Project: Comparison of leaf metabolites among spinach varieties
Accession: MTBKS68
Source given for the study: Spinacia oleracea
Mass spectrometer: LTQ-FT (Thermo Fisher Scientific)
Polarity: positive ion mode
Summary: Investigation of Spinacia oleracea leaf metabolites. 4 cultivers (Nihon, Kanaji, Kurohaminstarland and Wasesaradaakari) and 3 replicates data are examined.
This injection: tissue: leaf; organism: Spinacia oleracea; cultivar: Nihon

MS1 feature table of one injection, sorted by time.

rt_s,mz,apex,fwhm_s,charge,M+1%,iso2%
7,308.001,3.3e4,13,-,-,-
18,304.637,1.2e4,16,-,-,-
18,376.023,1.2e4,44,-,-,-
20,311.001,8.5e3,20,-,-,-
20,551.352,8.3e3,20,-,-,-
21,394.300,1.1e4,13,-,-,-
21,625.276,1.0e4,65,-,-,-
21,811.940,6.6e3,41,-,-,-
23,810.902,5.1e4,15,-,-,-
25,541.616,1.1e4,30,-,-,-
29,1219.565,7.3e3,19,-,-,-
29,554.265,6.0e3,17,-,-,-
29,641.272,5.6e3,19,-,-,-
29,541.290,3.8e3,13,-,-,-
31,308.001,3.9e4,16,-,-,-
31,304.637,1.4e4,32,-,-,-
33,405.210,1.2e4,24,-,-,-
33,579.271,1.0e4,37,-,-,-
33,562.839,9.6e3,11,-,-,-
33,1139.656,9.2e3,74,-,-,-
33,394.312,6.6e3,16,-,-,-
34,469.354,5.6e3,26,-,-,-
34,235.174,4.8e3,44,-,-,-
34,609.627,2.7e3,8,-,-,-
36,810.434,4.2e4,48,-,-,-
36,188.019,1.8e4,23,-,-,-
36,540.956,1.1e4,49,-,-,-
36,415.449,8.6e3,32,-,-,-
36,811.453,7.5e3,82,-,-,-
38,1125.687,8.7e3,28,-,-,-
38,570.336,3.7e3,17,-,-,-
41,1080.556,7.6e3,21,-,-,-
42,540.628,3.8e3,19,-,-,-
44,378.029,3.9e4,24,-,-,-
44,188.019,1.9e4,37,-,-,-
46,311.995,1.0e4,28,-,-,-
46,117.590,7.0e3,24,-,-,-
46,553.248,4.0e3,26,-,-,-
47,608.268,6.8e3,34,-,-,-
49,235.182,2.9e4,6,-,-,-
49,545.944,7.5e3,17,-,-,-
49,377.035,6.4e3,33,-,-,-
54,189.019,1.3e4,16,-,-,-
54,1361.768,1.1e4,57,-,-,-
54,751.070,7.9e3,58,-,-,-
54,236.177,4.4e3,23,-,-,-
55,547.935,1.1e4,21,-,-,-
55,562.839,1.0e4,39,-,-,-
57,304.637,1.3e4,18,-,-,-
57,829.892,1.2e4,142,-,-,-
57,378.020,8.1e3,41,-,-,-
59,1116.056,8.0e3,29,-,-,-
62,1125.685,1.0e4,16,-,-,-
62,394.325,8.7e3,52,-,-,-
62,382.040,5.4e3,24,-,-,-
62,541.270,4.2e3,8,-,-,-
67,376.047,1.8e4,16,-,-,-
67,189.018,1.8e4,42,-,-,-
67,376.023,1.2e4,28,-,-,-
70,405.456,6.2e3,13,-,-,-
70,570.313,5.6e3,14,-,-,-
72,308.001,4.2e4,35,-,-,-
72,1361.264,1.4e4,23,-,-,-
72,540.599,8.2e3,14,-,-,-
72,811.350,6.8e3,73,-,-,-
72,611.269,3.7e3,7,-,-,-
74,541.617,1.2e4,50,-,-,-
75,611.271,5.6e3,27,-,-,-
75,608.268,4.9e3,10,-,-,-
77,308.001,3.0e4,18,-,-,-
80,1360.763,6.6e3,11,-,-,-
80,377.036,5.2e3,16,-,-,-
81,405.467,4.9e3,44,-,-,-
81,540.964,4.4e3,18,-,-,-
81,236.177,4.1e3,27,-,-,-
83,553.931,1.7e4,91,-,-,-
85,376.031,4.4e4,79,-,-,-
85,309.998,3.6e4,23,-,-,-
85,188.019,1.9e4,42,-,-,-
85,609.243,1.2e4,35,-,-,-
85,304.637,1.2e4,24,-,-,-
85,1219.565,7.1e3,21,-,-,-
85,1185.655,6.3e3,16,-,-,-
86,415.449,1.8e4,15,-,-,-
86,810.312,4.7e3,18,-,-,-
86,378.012,3.3e3,19,-,-,-
88,405.460,1.3e4,41,-,-,-
88,539.620,8.9e3,24,-,-,-
88,812.919,8.3e3,15,-,-,-
88,379.031,6.6e3,45,-,-,-
90,810.936,4.2e4,87,-,-,-
90,376.048,1.9e4,13,-,-,-
90,189.018,1.8e4,17,-,-,-
90,810.470,8.4e3,21,-,-,-
94,469.354,8.0e3,48,-,-,-
94,394.319,7.8e3,31,-,-,-
94,610.212,5.9e3,94,-,-,-
96,415.198,1.9e4,79,-,-,-
96,189.018,1.5e4,22,-,-,-
96,376.023,1.0e4,18,-,-,-
98,378.028,3.6e4,47,-,-,-
98,1116.061,6.6e3,25,-,-,-
98,1140.659,5.7e3,22,-,-,-
98,189.019,4.8e3,10,-,-,-
98,405.469,4.1e3,25,-,-,-
99,810.830,4.2e3,14,-,-,-
99,609.233,3.9e3,18,-,-,-
101,625.277,8.4e3,21,-,-,-
101,553.582,4.4e3,24,-,-,-
104,811.940,4.9e3,28,-,-,-
107,570.311,5.4e3,33,-,-,-
110,811.402,1.9e4,19,-,-,-
110,189.018,1.1e4,20,-,-,-
112,540.934,6.7e3,13,-,-,-
112,236.179,6.2e3,36,-,-,-
114,562.838,7.0e3,18,-,-,-
116,188.020,1.8e4,31,-,-,-
116,377.047,6.6e3,11,-,-,-
116,377.036,6.2e3,26,-,-,-
118,304.636,1.0e4,15,-,-,-
120,625.277,8.8e3,31,-,-,-
122,540.620,9.3e3,17,-,-,-
122,405.466,3.4e3,9,-,-,-
124,309.998,3.8e4,47,-,-,-
124,308.001,3.6e4,23,-,-,-
124,1360.760,7.0e3,9,2,197,-
125,553.931,1.9e4,10,-,-,-
125,547.935,1.4e4,114,-,-,-
125,541.616,1.1e4,55,-,-,-
125,1125.688,7.9e3,34,-,-,-
125,562.271,7.7e3,26,-,-,-
125,1185.651,6.0e3,20,-,-,-
125,570.335,4.5e3,12,-,-,-
125,553.249,4.4e3,12,-,-,-
125,611.270,3.9e3,10,-,-,-
127,188.019,1.8e4,35,-,-,-
127,304.637,1.2e4,16,-,-,-
127,641.271,8.0e3,13,-,-,-
127,469.354,7.0e3,26,-,-,-
127,611.216,4.6e3,7,-,-,-
129,189.019,1.2e4,13,-,-,-
129,540.919,3.3e3,16,-,-,-
130,1116.060,6.7e3,11,-,-,-
130,378.167,3.4e3,16,-,-,-
132,810.936,3.6e4,22,-,-,-
132,378.028,3.3e4,42,-,-,-
132,415.449,1.5e4,45,-,-,-
132,376.023,1.1e4,26,-,-,-
135,984.314,1.2e4,100,-,-,-
135,1080.555,1.1e4,72,-,-,-
136,189.018,1.9e4,19,-,-,-
136,377.046,8.7e3,13,-,-,-
136,117.590,7.0e3,39,-,-,-
136,382.039,4.0e3,19,-,-,-
138,1361.768,1.2e4,18,-,-,-
138,405.188,4.1e3,11,-,-,-
140,1219.567,6.2e3,20,-,-,-
142,811.402,3.3e4,18,-,-,-
142,235.182,2.8e4,8,-,-,-
142,611.269,6.9e3,20,-,-,-
142,553.247,4.8e3,13,-,-,-
143,378.028,4.4e4,96,-,-,-
143,609.243,1.4e4,41,-,-,-
143,541.274,8.1e3,26,-,-,-
143,811.941,7.4e3,16,-,-,-
143,405.215,7.4e3,120,-,-,-
145,304.637,1.0e4,22,-,-,-
145,1362.259,8.1e3,11,-,-,-
145,377.033,7.2e3,29,-,-,-
147,570.827,3.5e4,35,-,-,-
147,611.300,6.8e3,46,-,-,-
149,562.838,9.0e3,26,-,-,-
149,561.937,8.1e3,26,-,-,-
153,236.184,4.9e4,9,-,-,-
153,540.934,9.1e3,73,-,-,-
153,394.327,7.6e3,19,-,-,-
153,1101.637,2.8e3,16,-,-,-
156,844.457,6.9e3,11,-,-,-
156,570.310,4.7e3,21,-,-,-
158,819.417,1.0e4,115,-,-,-
158,987.312,8.4e3,13,-,-,-
158,379.033,6.3e3,35,-,-,-
166,235.182,2.3e4,5,-,-,-
169,304.637,1.1e4,13,-,-,-
169,548.269,7.6e3,15,-,-,-
169,985.318,7.4e3,21,-,-,-
169,117.590,3.4e3,16,-,-,-
171,579.271,5.8e3,19,-,-,-
171,553.582,3.4e3,11,-,-,-
173,570.827,3.0e4,10,-,-,-
173,405.466,4.9e3,42,-,-,-
175,641.271,7.7e3,20,-,-,-
175,117.591,5.9e3,13,-,-,-
175,611.269,4.7e3,24,-,-,-
177,553.265,3.3e4,13,-,-,-
177,189.018,1.9e4,26,-,-,-
177,540.624,1.4e4,22,-,-,-
177,570.314,7.7e3,20,-,-,-
179,188.019,1.8e4,16,-,-,-
179,415.449,1.8e4,10,-,-,-
